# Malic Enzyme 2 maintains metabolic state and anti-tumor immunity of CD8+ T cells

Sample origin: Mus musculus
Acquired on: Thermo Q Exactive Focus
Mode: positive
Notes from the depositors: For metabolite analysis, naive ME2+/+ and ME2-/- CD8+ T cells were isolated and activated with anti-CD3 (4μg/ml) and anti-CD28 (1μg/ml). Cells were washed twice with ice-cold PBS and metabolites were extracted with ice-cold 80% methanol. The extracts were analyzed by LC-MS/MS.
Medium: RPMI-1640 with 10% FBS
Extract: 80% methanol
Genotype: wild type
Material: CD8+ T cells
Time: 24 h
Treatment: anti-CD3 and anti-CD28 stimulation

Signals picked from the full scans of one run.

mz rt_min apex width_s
400.018 14.43 4.2e5 7
746.098 14.43 2.3e5 4
338.806 14.43 2.2e5 8
349.054 14.43 1.7e5 5
188.896 14.43 1.7e5 7
279.038 14.43 1.6e5 7
420.751 14.43 1.5e5 7
139.018 14.43 1.3e5 7
118.086 14.45 8.4e5 10
377.052 14.45 7.8e5 5
489.114 14.45 6.4e5 5
362.062 14.45 6.1e5 8
335.073 14.45 5.7e5 5
282.839 14.45 4.4e5 8
115.123 14.45 4.0e5 13
141.113 14.45 3.1e5 10
184.073 14.45 2.5e5 10
200.894 14.45 1.9e5 7
119.085 14.45 1.6e5 20
178.903 14.45 1.6e5 5
159.016 14.45 1.5e5 8
249.071 14.45 1.5e5 5
159.087 14.45 1.5e5 5
100.076 14.45 1.5e5 9
123.055 14.45 1.3e5 9
263.087 14.45 1.0e5 5
149.023 14.48 9.5e5 90
339.096 14.48 8.3e5 5
362.015 14.48 6.7e5 5
338.341 14.48 2.8e5 9
151.096 14.48 2.8e5 86
87.092 14.48 2.5e5 12
138.968 14.48 2.2e5 8
97.076 14.48 2.0e5 12
70.065 14.48 1.9e5 12
89.060 14.48 1.5e5 9
258.110 14.48 1.1e5 7
324.059 14.50 2.1e6 7
196.878 14.50 1.7e6 5
346.041 14.50 1.7e6 6
144.927 14.50 1.6e6 8
174.896 14.50 1.3e6 5
361.078 14.50 1.0e6 5
294.854 14.50 9.8e5 4
243.026 14.50 2.0e5 5
391.284 14.50 1.6e5 8
163.133 14.50 1.5e5 12
239.149 14.50 1.2e5 8
177.957 14.52 9.5e5 6
218.984 14.52 8.4e5 7
202.886 14.52 8.3e5 9
237.978 14.52 7.0e5 6
195.968 14.52 6.6e5 5
275.934 14.52 6.5e5 7
256.890 14.52 6.3e5 6
283.019 14.52 4.9e5 5
368.022 14.52 4.8e5 5
280.879 14.52 4.8e5 7
242.878 14.52 3.7e5 9
160.920 14.52 3.6e5 6
222.001 14.52 3.6e5 5
236.944 14.52 3.1e5 10
220.896 14.52 2.9e5 5
217.950 14.52 1.9e5 5
214.089 14.52 1.7e5 8
222.005 14.52 1.6e5 6
747.098 14.52 1.6e5 2
338.163 14.52 1.4e5 7
518.798 14.54 2.3e6 7
324.928 14.54 1.3e6 7
98.984 14.54 1.3e6 7
638.757 14.54 1.3e6 7
616.776 14.54 1.1e6 9
376.848 14.54 8.7e5 6
218.934 14.54 8.7e5 10
260.870 14.54 8.4e5 6
354.866 14.54 6.8e5 6
256.899 14.54 6.2e5 6
376.857 14.54 5.6e5 5
182.902 14.54 5.2e5 9
280.964 14.54 4.5e5 5
474.825 14.54 4.4e5 5
274.900 14.54 4.3e5 6
116.011 14.54 4.3e5 6
222.980 14.54 4.1e5 5
496.806 14.54 4.1e5 6
142.944 14.54 3.8e5 6
452.843 14.54 3.7e5 5
400.837 14.54 3.5e5 5
330.073 14.54 2.7e5 6
436.878 14.56 1.9e6 5
420.821 14.56 1.7e6 8
556.837 14.56 1.2e6 6
818.736 14.56 1.2e6 6
676.796 14.56 1.0e6 5
496.817 14.56 9.7e5 8
796.754 14.56 7.7e5 5
207.998 14.56 6.4e5 5
878.675 14.56 5.3e5 8
346.910 14.56 5.3e5 6
654.815 14.56 5.1e5 5
780.697 14.56 4.4e5 6
894.732 14.56 4.4e5 5
624.787 14.56 4.2e5 5
322.873 14.56 4.2e5 6
537.165 14.56 3.8e5 15
380.858 14.56 3.3e5 5
900.654 14.56 3.1e5 5
217.106 14.56 2.5e5 6
740.734 14.56 2.2e5 2
720.760 14.58 2.3e6 6
578.819 14.58 2.1e6 7
698.778 14.58 1.8e6 7
264.911 14.58 1.6e6 8
384.869 14.58 1.4e6 7
322.844 14.58 1.4e6 9
982.657 14.58 1.2e6 5
840.718 14.58 1.1e6 7
540.781 14.58 9.7e5 8
938.695 14.58 7.7e5 6
364.855 14.58 6.4e5 6
786.705 14.60 2.3e6 6
266.878 14.60 2.2e6 7
450.018 14.60 2.0e6 7
472.000 14.60 1.9e6 7
808.687 14.60 1.8e6 6
884.682 14.60 1.6e6 6
608.788 14.60 1.4e6 7
906.664 14.60 1.2e6 5
728.747 14.60 1.1e6 7
144.952 14.60 1.1e6 9
442.803 14.60 9.5e5 8
164.934 14.60 9.3e5 6
346.889 14.60 9.1e5 6
158.165 14.60 8.7e5 7
928.646 14.60 8.1e5 5
183.974 14.60 6.5e5 6
892.669 14.60 5.8e5 5
586.806 14.60 5.4e5 5
464.785 14.60 5.2e5 6
504.828 14.60 5.1e5 7
870.687 14.60 5.0e5 5
562.762 14.60 5.0e5 7
344.826 14.60 4.9e5 6
452.853 14.60 3.7e5 6
242.961 14.60 3.4e5 9
748.707 14.60 3.4e5 3
464.859 14.60 3.0e5 5
745.703 14.60 1.9e5 3
748.664 14.61 1.2e5 6
743.684 14.62 1.2e5 3
688.729 14.62 1.8e6 6
488.829 14.62 1.6e6 6
710.711 14.62 1.5e6 5
346.863 14.62 1.5e6 7
630.770 14.62 1.4e6 6
612.734 14.62 1.3e6 5
750.729 14.62 1.3e6 6
344.910 14.62 1.3e6 8
674.734 14.62 1.2e6 5
732.693 14.62 1.2e6 5
652.752 14.62 1.1e6 7
772.711 14.62 1.1e6 6
614.162 14.62 1.0e6 7
322.919 14.62 9.9e5 8
636.144 14.62 9.1e5 6
576.758 14.62 8.5e5 6
714.752 14.62 8.4e5 6
224.951 14.62 8.0e5 8
406.851 14.62 7.4e5 6
374.858 14.62 7.1e5 6
591.959 14.62 6.9e5 5
613.941 14.62 5.7e5 5
594.794 14.62 5.1e5 7
532.793 14.64 2.3e6 6
412.835 14.64 2.3e6 7
494.838 14.64 2.2e6 6
232.917 14.64 2.1e6 10
368.845 14.64 2.0e6 7
266.897 14.64 2.0e6 8
552.796 14.64 1.9e6 7
448.894 14.64 1.8e6 7
350.834 14.64 1.6e6 7
166.934 14.64 1.6e6 9
510.811 14.64 1.4e6 5
701.087 14.64 1.3e6 6
634.799 14.64 1.2e6 5
493.982 14.64 1.1e6 6
432.837 14.64 1.0e6 8
672.755 14.64 1.0e6 5
486.850 14.64 1.0e6 9
390.853 14.64 1.0e6 7
434.816 14.64 9.9e5 5
516.819 14.64 9.6e5 6
614.797 14.64 9.6e5 6
286.893 14.64 8.8e5 8
483.805 14.64 8.0e5 5
163.039 14.64 7.4e5 71
248.937 14.64 7.3e5 8
450.874 14.64 6.3e5 6
